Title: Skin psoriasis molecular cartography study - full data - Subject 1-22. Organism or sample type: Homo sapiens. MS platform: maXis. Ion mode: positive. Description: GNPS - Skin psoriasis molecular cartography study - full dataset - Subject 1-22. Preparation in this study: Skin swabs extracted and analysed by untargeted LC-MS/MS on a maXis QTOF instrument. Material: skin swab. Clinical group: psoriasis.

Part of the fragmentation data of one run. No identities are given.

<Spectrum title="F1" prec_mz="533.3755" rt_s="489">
<productMz>133.0932 159.0640 167.1017 177.1080 193.1174 195.0967 198.0984 221.1426 223.0975 229.1057 232.1361 237.1105 251.1257 267.1613 278.1811 307.1564 309.8132 331.2701 339.2975 340.2985 377.3073 419.2345 443.3091 472.3326 499.3006 530.4019 531.4063 533.3805</productMz>
<rel_int>28 37 34 87 49 99 30 36 34 26 34 29 35 35 27 31 34 32 60 27 27 27 53 36 26 50 31 999</rel_int>
</Spectrum>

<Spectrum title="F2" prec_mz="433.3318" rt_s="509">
<productMz>149.0588 149.0946 174.0831 187.1097 198.9888 215.1451 235.2332 247.0082 248.1766 254.1987 255.2144 257.1874 314.2964 318.9273 339.1440 361.3375 375.3368 391.1608 395.3570 413.3842 429.0844 430.3700 430.7594 431.3234 431.3791 433.3279</productMz>
<rel_int>49 35 45 28 38 66 35 33 42 42 42 40 33 25 44 16 43 31 50 23 17 23 12 75 165 999</rel_int>
</Spectrum>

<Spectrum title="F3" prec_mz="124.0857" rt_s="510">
<productMz>124.0366 124.0866</productMz>
<rel_int>39 999</rel_int>
</Spectrum>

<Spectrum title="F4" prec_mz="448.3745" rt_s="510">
<productMz>113.0595 118.0885 124.0918 167.1321 188.9977 207.0979 209.1143 211.0932 271.1138 318.2881 324.9742 345.2026 351.2435 391.2466 393.3552 394.1282 414.3875 417.2633 418.1042 418.3722 446.2259 446.3681 446.3918 448.3756</productMz>
<rel_int>206 186 236 123 57 130 127 166 196 97 170 133 156 130 127 50 186 137 60 160 166 206 130 999</rel_int>
</Spectrum>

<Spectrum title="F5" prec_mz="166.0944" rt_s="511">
<productMz>107.0832 109.0884 124.0917 125.0913 149.0990 149.1341 166.0981</productMz>
<rel_int>59 53 98 64 36 41 999</rel_int>
</Spectrum>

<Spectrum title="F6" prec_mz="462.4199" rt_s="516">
<productMz>99.1173 103.0746 127.1111 131.0788 151.1104 171.1383 172.1597 201.1615 220.0192 225.1095 227.2111 253.1610 277.2094 281.0444 283.2945 297.0962 306.2774 341.3411 358.1282 421.0772 443.3549 445.3806 447.4004</productMz>
<rel_int>74 59 59 47 47 999 20 80 49 70 59 59 67 75 75 72 55 85 70 48 57 87 82</rel_int>
</Spectrum>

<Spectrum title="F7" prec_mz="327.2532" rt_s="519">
<productMz>98.9864 99.0462 127.1139 129.9335 309.1874 327.2519</productMz>
<rel_int>50 89 103 21 92 999</rel_int>
</Spectrum>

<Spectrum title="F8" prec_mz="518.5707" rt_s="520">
<productMz>125.1333 126.1358 167.0517 171.1336 177.1149 207.0981 209.1172 233.1189 235.1317 239.1407 251.0914 263.1621 268.3069 270.3185 294.3222 365.1691 391.3796 404.2273 449.2577 459.2742 495.0840 501.4504 502.5030 503.3889 515.4841 516.5004 516.5578 518.5643</productMz>
<rel_int>22 31 23 35 32 21 32 20 42 25 27 33 26 128 25 21 23 23 20 27 24 23 28 27 22 26 68 999</rel_int>
</Spectrum>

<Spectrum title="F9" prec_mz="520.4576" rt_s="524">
<productMz>94.0722 149.0275 163.1431 167.1044 169.0822 171.1386 172.1377 185.1562 191.1020 193.1193 195.1013 217.1113 234.1162 235.1333 236.1334 254.1900 270.3171 279.1554 294.3141 321.2251 440.3791 484.2047 503.4290 517.4147 517.5439 518.4272 518.5640 520.4534</productMz>
<rel_int>17 15 14 19 13 521 44 15 15 23 14 17 15 14 13 18 35 17 22 28 29 14 24 19 17 15 999 149</rel_int>
</Spectrum>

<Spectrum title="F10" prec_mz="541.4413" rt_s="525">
<productMz>125.0905 147.1034 155.1346 163.0382 167.1087 174.0996 185.1206 188.0820 209.1194 210.1156 227.1311 236.1775 239.1656 239.2623 249.1732 265.1777 282.2782 397.3460 442.3711 465.2669 465.3918 495.4103 500.2774 538.3817 538.5944 539.4186 539.5843 541.4432</productMz>
<rel_int>24 24 24 29 69 37 29 21 109 39 23 21 44 27 31 21 34 39 28 22 21 24 25 25 95 59 29 999</rel_int>
</Spectrum>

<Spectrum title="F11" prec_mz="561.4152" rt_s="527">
<productMz>99.0487 100.0747 175.1332 205.1913 210.1163 219.1345 230.1434 244.1765 251.1982 263.2394 265.2529 275.1242 280.2712 281.2937 282.2883 324.2948 325.2924 344.2467 428.3203 434.2880 435.3660 523.4255 541.2410 542.4615 558.2567 559.3916 559.4141 561.4135</productMz>
<rel_int>25 33 19 22 25 23 19 23 23 21 30 50 35 23 18 28 18 18 24 18 23 29 18 28 19 28 37 999</rel_int>
</Spectrum>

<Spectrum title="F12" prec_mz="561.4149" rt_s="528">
<productMz>111.0420 148.1189 153.1605 165.0921 165.1633 179.1057 206.0937 210.1607 263.2431 275.1382 276.1295 277.1035 280.2578 281.2657 282.2877 283.2988 287.2704 289.1528 297.1703 306.2893 310.3002 324.2879 361.2259 540.4784 545.4711 559.3357 559.3900 561.4130</productMz>
<rel_int>18 20 20 44 23 21 20 21 17 15 16 22 23 15 23 29 19 14 22 18 14 23 17 19 23 18 50 999</rel_int>
</Spectrum>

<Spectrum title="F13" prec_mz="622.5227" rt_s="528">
<productMz>95.0854 171.1377 172.1413 177.1100 199.1718 215.1629 227.9324 232.9211 244.9285 247.9411 247.9993 267.9449 269.9380 274.9256 287.9538 290.9217 309.9472 331.9623 351.9581 361.2199 395.9681 413.9756 475.9915 540.0034 558.0053 619.4479 620.4451 622.5228</productMz>
<rel_int>73 999 119 40 82 44 60 46 39 46 40 42 48 35 63 43 40 72 51 34 72 81 64 205 66 65 50 350</rel_int>
</Spectrum>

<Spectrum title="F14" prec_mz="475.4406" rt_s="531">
<productMz>165.0953 171.1413 183.2131 203.1113 225.2549 233.1819 234.1861 250.2538 251.1835 283.2981 291.1962 300.0699 341.3380 364.1968 405.0062 427.3577 473.3567</productMz>
<rel_int>383 808 558 400 400 924 450 808 308 999 441 392 558 258 242 450 192</rel_int>
</Spectrum>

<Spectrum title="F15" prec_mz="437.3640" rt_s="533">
<productMz>95.0515 169.0755 195.1356 217.1594 269.1267 281.9867 307.1859 435.3888 437.3597</productMz>
<rel_int>52 38 77 42 49 53 70 49 999</rel_int>
</Spectrum>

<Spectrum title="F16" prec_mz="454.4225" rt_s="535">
<productMz>109.0989 113.0592 140.0732 183.1757 187.1152 198.1809 207.1392 226.2139 227.2275 236.1724 244.2287 245.2283 249.2507 254.2478 267.1212 272.2615 273.2562 282.2795 283.2800 300.2970 437.3956 438.4366 452.5208 454.4204</productMz>
<rel_int>119 98 65 119 74 25 80 999 117 145 614 82 25 370 39 244 86 141 235 327 127 162 68 362</rel_int>
</Spectrum>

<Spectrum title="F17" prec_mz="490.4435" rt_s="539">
<productMz>107.0675 125.0930 159.1242 171.1335 172.1367 177.1435 185.1517 199.1656 200.1707 240.1846 268.3044 270.3130 298.3379 385.1830 401.2918 435.3431 473.4121 473.4765 474.4136 488.2963 490.4424</productMz>
<rel_int>49 48 17 999 49 52 54 361 44 69 135 756 38 26 19 18 199 29 19 37 164</rel_int>
</Spectrum>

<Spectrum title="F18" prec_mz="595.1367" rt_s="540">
<productMz>91.0577 94.0636 149.0436 167.0546 168.0534 199.1661 239.0930 283.0268 299.0614 359.0291 384.9630 400.9807 402.9564 411.3557 418.9975 419.9986 420.9900 475.0047 476.0031 477.0029 478.0026 493.0144 494.0108 495.0178 563.0717 564.0740 592.5099 593.4316</productMz>
<rel_int>153 107 220 675 84 124 150 81 100 296 63 95 72 116 320 232 129 999 366 315 106 337 170 92 158 125 89 91</rel_int>
</Spectrum>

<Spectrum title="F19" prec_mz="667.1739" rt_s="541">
<productMz>107.0832 167.0538 167.0932 168.0812 175.1306 211.0979 224.0591 225.0455 239.0954 240.0961 283.2957 295.1032 299.0656 326.9662 342.9940 355.0724 359.0326 360.0336 400.9828 418.9940 430.0907 439.3784 475.0068 476.0085 489.0659 664.4639 664.5106 665.4815</productMz>
<rel_int>152 185 174 240 158 172 131 457 999 481 127 206 339 215 136 504 271 129 176 301 131 127 262 167 194 158 188 221</rel_int>
</Spectrum>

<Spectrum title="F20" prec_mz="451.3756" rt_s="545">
<productMz>130.1577 173.1411 230.1032 337.1821 421.2661 433.2961 449.1970 449.4332 451.3769</productMz>
<rel_int>48 13 25 47 28 50 29 29 999</rel_int>
</Spectrum>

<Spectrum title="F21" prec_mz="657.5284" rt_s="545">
<productMz>97.1015 124.0907 127.0351 157.1224 166.1155 175.1332 179.0800 201.1772 217.1636 219.1390 226.2684 227.1335 233.1096 249.1741 283.2661 305.2421 323.2596 373.2054 383.2205 399.2161 411.3505 475.2921 561.3652 568.4417 648.7315 655.4656 655.5104 657.5242</productMz>
<rel_int>45 35 29 45 29 31 52 31 34 33 35 34 32 35 57 32 42 56 32 38 45 29 36 40 31 49 68 999</rel_int>
</Spectrum>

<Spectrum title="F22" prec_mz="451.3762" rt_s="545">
<productMz>157.0887 449.4951 451.3752</productMz>
<rel_int>55 59 999</rel_int>
</Spectrum>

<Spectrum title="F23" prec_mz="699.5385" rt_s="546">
<productMz>87.0503 95.0487 95.0903 105.0908 111.1184 151.1047 157.1308 166.0997 171.0877 199.1704 231.1433 277.1482 279.1256 284.3062 347.2085 349.2639 351.2432 389.2448 397.3377 411.3549 416.2163 417.2259 425.2787 527.3842 533.4224 580.4568 697.5679 699.5382</productMz>
<rel_int>13 14 15 16 19 13 16 17 13 27 16 14 18 13 24 13 21 16 14 36 24 38 14 24 15 13 17 999</rel_int>
</Spectrum>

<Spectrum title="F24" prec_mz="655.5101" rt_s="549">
<productMz>86.0935 123.8818 135.0969 166.1140 171.1409 173.1083 175.1117 197.1122 199.0966 200.1747 211.1252 227.1267 265.1403 279.1594 313.2699 331.1543 369.2201 370.2006 371.2380 373.2367 411.3600 412.3540 559.3951 577.4398 597.4617 638.4743 652.5631 655.5104</productMz>
<rel_int>7 6 6 8 10 8 7 7 8 6 7 8 7 7 8 10 7 8 6 11 12 7 7 7 6 7 19 999</rel_int>
</Spectrum>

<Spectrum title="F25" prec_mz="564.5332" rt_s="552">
<productMz>83.0469 99.0819 150.1281 189.0958 207.1339 209.1133 226.1913 263.1573 263.2401 267.2694 280.2625 282.2870 284.2515 294.1902 298.2738 298.3637 310.3161 311.3114 326.3058 384.2174 392.3326 411.3631 528.5043 546.5352 547.5201 561.4447 562.4455 564.5327</productMz>
<rel_int>186 199 212 130 169 345 159 156 303 280 273 306 173 163 270 254 130 146 238 166 153 130 150 475 159 156 179 999</rel_int>
</Spectrum>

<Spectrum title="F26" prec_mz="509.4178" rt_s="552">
<productMz>93.0728 141.0932 256.3070 270.3149 271.3154 284.3297 355.2870 492.4560 506.5667 507.3276 507.4047 507.5690 509.4157</productMz>
<rel_int>6 5 11 31 5 22 5 5 19 6 22 14 999</rel_int>
</Spectrum>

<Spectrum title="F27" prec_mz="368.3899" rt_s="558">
<productMz>101.0678 116.1055 181.1185 194.8448 307.2627 309.1620 326.3342 349.1996 349.3204 366.3104 368.3863</productMz>
<rel_int>12 57 30 20 34 25 50 52 55 29 999</rel_int>
</Spectrum>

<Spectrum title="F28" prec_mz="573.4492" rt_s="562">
<productMz>105.0736 137.0573 199.1636 207.1113 233.1152 234.1183 251.1236 254.2836 261.1500 261.1816 263.1644 268.3033 272.7991 291.1901 307.1512 317.1951 409.3427 473.3805 473.4144 478.5179 492.4322 553.5413 570.4443 570.5869 571.4315 571.4656 571.6212 573.4485</productMz>
<rel_int>49 47 31 23 512 177 27 26 86 38 68 26 34 27 37 23 25 30 36 27 50 46 35 100 71 27 87 999</rel_int>
</Spectrum>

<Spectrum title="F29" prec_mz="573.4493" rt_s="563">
<productMz>199.1632 212.1392 231.0921 233.1145 234.1172 247.1307 253.1055 261.1437 263.1645 275.1928 283.1153 291.1919 296.2982 301.1273 391.3405 409.3416 427.3610 473.3997 475.3737 478.5220 513.3925 539.5281 570.4567 570.5846 570.6210 571.4276 571.6010 573.4457</productMz>
<rel_int>34 48 24 729 140 40 32 45 27 33 27 32 26 43 31 58 49 44 31 30 45 26 27 65 51 114 88 999</rel_int>
</Spectrum>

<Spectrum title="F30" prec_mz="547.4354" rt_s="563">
<productMz>141.0920 201.1126 217.1209 218.0711 247.2101 250.2309 263.1635 264.1669 265.1665 272.2446 293.3013 294.3159 296.3286 298.3485 304.1780 313.1660 322.3425 355.2918 356.2869 377.2621 383.3186 384.3199 405.2934 425.3032 480.4139 532.5187 545.5856 547.4352</productMz>
<rel_int>42 30 44 45 57 39 999 85 42 62 51 46 53 71 35 55 37 251 83 41 115 53 159 38 31 73 29 807</rel_int>
</Spectrum>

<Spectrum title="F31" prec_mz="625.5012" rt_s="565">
<productMz>131.0881 139.1458 177.1231 183.0940 204.9766 230.1997 249.0327 266.9315 277.1925 283.2611 327.2865 329.9557 370.3305 371.3454 399.1316 399.1619 461.3528 477.0042 511.2492 540.0221 547.4587 563.5371 592.4991 622.0248 622.4169 622.4778 623.0409 625.4998</productMz>
<rel_int>23 23 26 22 21 29 24 24 26 131 20 22 41 36 33 28 21 21 20 20 20 28 20 131 31 33 127 999</rel_int>
</Spectrum>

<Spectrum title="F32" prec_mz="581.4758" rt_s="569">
<productMz>161.1396 169.0898 179.1129 195.1000 197.1559 241.1821 256.1065 262.2591 266.2496 278.2868 280.2603 310.3047 311.3429 347.1362 411.3757 458.2782 469.3660 545.5069 560.5364 561.5247 562.5249 563.3926 563.5140 578.4346 578.5150 579.4483 579.5350 581.4762</productMz>
<rel_int>19 11 11 29 16 20 20 12 15 17 12 17 17 14 32 16 21 13 11 12 12 12 12 12 19 23 13 999</rel_int>
</Spectrum>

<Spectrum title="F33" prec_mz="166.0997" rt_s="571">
<productMz>123.0896 124.0892 166.0997</productMz>
<rel_int>135 167 999</rel_int>
</Spectrum>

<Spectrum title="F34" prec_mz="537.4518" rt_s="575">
<productMz>177.1261 207.0942 211.1304 229.1982 236.2336 256.2587 264.2690 265.2742 282.2848 283.2823 292.3029 293.3150 333.1215 474.4171 475.4086 489.8027 490.4962 502.4964 503.5016 520.4508 520.5081 521.5178 522.5016 534.5949 535.3142 535.4371 535.6034 537.4489</productMz>
<rel_int>26 14 13 13 54 13 248 29 48 12 13 13 14 14 12 16 30 35 12 13 245 124 14 21 12 18 24 999</rel_int>
</Spectrum>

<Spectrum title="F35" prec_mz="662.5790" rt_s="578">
<productMz>163.0748 169.0973 170.0993 171.1382 175.1314 195.1384 199.1454 267.1227 281.2431 282.2772 282.7046 283.2849 308.2965 322.1617 367.9507 377.2827 406.3429 407.3281 408.3372 424.3509 425.3508 426.3536 574.8868 629.3702 635.4114 659.5132 660.5186 662.5842</productMz>
<rel_int>64 94 104 53 36 42 48 31 30 999 34 184 50 47 28 30 297 363 82 575 143 61 64 35 44 164 57 519</rel_int>
</Spectrum>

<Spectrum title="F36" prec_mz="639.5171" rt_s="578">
<productMz>159.1233 282.2776 284.2684 383.2676 620.5433 636.5688 639.5170</productMz>
<rel_int>5 6 10 6 6 7 999</rel_int>
</Spectrum>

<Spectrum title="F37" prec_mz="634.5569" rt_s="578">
<productMz>86.1021 123.0417 139.0833 165.1254 171.1393 199.1735 227.2005 255.2295 256.2368 264.2684 267.1498 273.1458 283.2602 284.2617 293.1775 303.2353 323.2466 341.3382 347.2204 348.2236 362.1640 379.1301 605.3943 617.5402 619.4731 631.4966 632.4920 634.5582</productMz>
<rel_int>92 61 98 66 97 228 999 554 187 43 42 61 644 47 73 48 51 47 340 124 83 62 88 67 55 139 186 684</rel_int>
</Spectrum>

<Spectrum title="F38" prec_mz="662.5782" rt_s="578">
<productMz>123.0840 169.0969 186.1279 198.1385 206.1354 211.0977 273.1298 281.2928 282.2803 283.2833 308.2736 335.2029 348.2260 359.2290 361.2357 362.2387 406.3467 407.3300 408.3368 424.3513 425.3608 426.3692 427.3724 533.4482 603.3945 660.4717 660.5762 662.5799</productMz>
<rel_int>52 57 35 42 36 52 33 89 999 229 32 32 43 30 48 39 231 196 67 191 58 50 38 34 44 37 32 296</rel_int>
</Spectrum>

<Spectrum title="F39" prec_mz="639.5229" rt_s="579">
<productMz>85.1031 117.0919 168.0707 169.0438 170.1066 175.1398 183.1407 227.2033 264.1940 284.2562 325.1711 339.2867 354.2703 369.3726 394.2593 540.9556 554.2856 605.5138 619.5466 637.4998 637.5895 639.5165</productMz>
<rel_int>6 8 5 6 8 7 10 5 6 7 6 5 5 7 6 5 6 8 8 5 14 999</rel_int>
</Spectrum>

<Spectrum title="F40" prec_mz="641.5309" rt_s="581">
<productMz>177.1237 193.1162 283.2605 411.3633 429.4152 439.3737 638.5043 639.4072 639.5131 641.5289</productMz>
<rel_int>5 6 5 6 6 6 7 9 296 999</rel_int>
</Spectrum>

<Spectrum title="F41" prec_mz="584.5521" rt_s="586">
<productMz>213.1735 238.2449 252.2743 253.2676 264.2701 265.2655 274.1765 281.3015 282.2775 284.2849 293.3102 300.2894 301.2924 310.3042 320.3026 356.3107 492.5439 520.5208 523.5988 534.5024 534.5301 536.5156 548.5307 565.5437 566.5529 566.6131 567.5522 568.5549</productMz>
<rel_int>116 125 150 108 999 239 122 99 491 210 136 327 321 125 105 142 150 88 96 125 105 91 153 125 715 116 272 261</rel_int>
</Spectrum>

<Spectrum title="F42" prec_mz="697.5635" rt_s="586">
<productMz>99.0411 155.0687 167.1411 222.1299 224.1517 233.2261 242.1626 261.1114 284.2798 294.1773 351.2020 355.3416 373.2377 385.2014 399.2406 410.3511 411.3005 423.3094 447.1139 492.3654 508.3569 549.4612 614.2961 640.5106 679.5012 694.6086 695.6569 697.5626</productMz>
<rel_int>21 17 24 18 15 13 19 20 16 15 17 16 13 20 16 13 14 14 17 14 14 14 21 14 14 13 15 999</rel_int>
</Spectrum>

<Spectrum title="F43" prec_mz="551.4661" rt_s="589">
<productMz>175.1189 177.1189 195.1395 197.0950 264.2663 292.3104 293.3121 296.3360 298.3464 301.1586 425.2999 508.7248 518.4625 532.5090 534.5147 546.6015 547.6234 547.8940 548.6132 549.3521 549.6169 549.8812 551.4647</productMz>
<rel_int>8 25 33 23 42 26 20 18 55 11 21 7 11 20 16 9 9 16 182 21 166 8 999</rel_int>
</Spectrum>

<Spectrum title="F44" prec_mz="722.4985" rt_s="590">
<productMz>89.0730 101.0701 169.0258 223.0976 251.0493 273.7054 327.0778 328.0811 363.1709 383.1439 384.1433 411.3622 439.2059 440.2094 495.2668 496.2636 536.3922 551.3280 552.3329 607.3861 608.3876 663.4520 664.4583 665.4589 685.4327 719.5513 719.9977 720.5850</productMz>
<rel_int>33 28 31 27 30 26 148 57 41 251 63 28 211 90 355 117 24 361 117 256 61 999 424 123 953 35 33 51</rel_int>
</Spectrum>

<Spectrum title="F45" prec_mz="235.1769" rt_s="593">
<productMz>86.0961 87.1010 147.0117 175.1174 235.1783</productMz>
<rel_int>121 73 40 49 999</rel_int>
</Spectrum>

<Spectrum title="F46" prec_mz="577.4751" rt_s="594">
<productMz>97.0680 140.0876 171.0817 201.0271 223.1315 247.1994 263.1631 264.1583 278.2755 282.2958 343.3385 496.9693 574.5212 575.2853 575.4073 575.4644 575.5379 575.5892 577.4803</productMz>
<rel_int>63 42 38 63 46 60 153 35 46 33 46 47 66 24 31 139 29 22 999</rel_int>
</Spectrum>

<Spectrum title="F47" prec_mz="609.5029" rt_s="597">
<productMz>195.0106 217.1251 281.2434 305.2122 307.2526 311.2470 537.4164 556.8954 575.5518 590.5511 606.4202 606.4606 606.6387 607.3419 607.4017 609.5063</productMz>
<rel_int>13 9 11 7 9 10 6 9 8 12 6 12 8 8 8 999</rel_int>
</Spectrum>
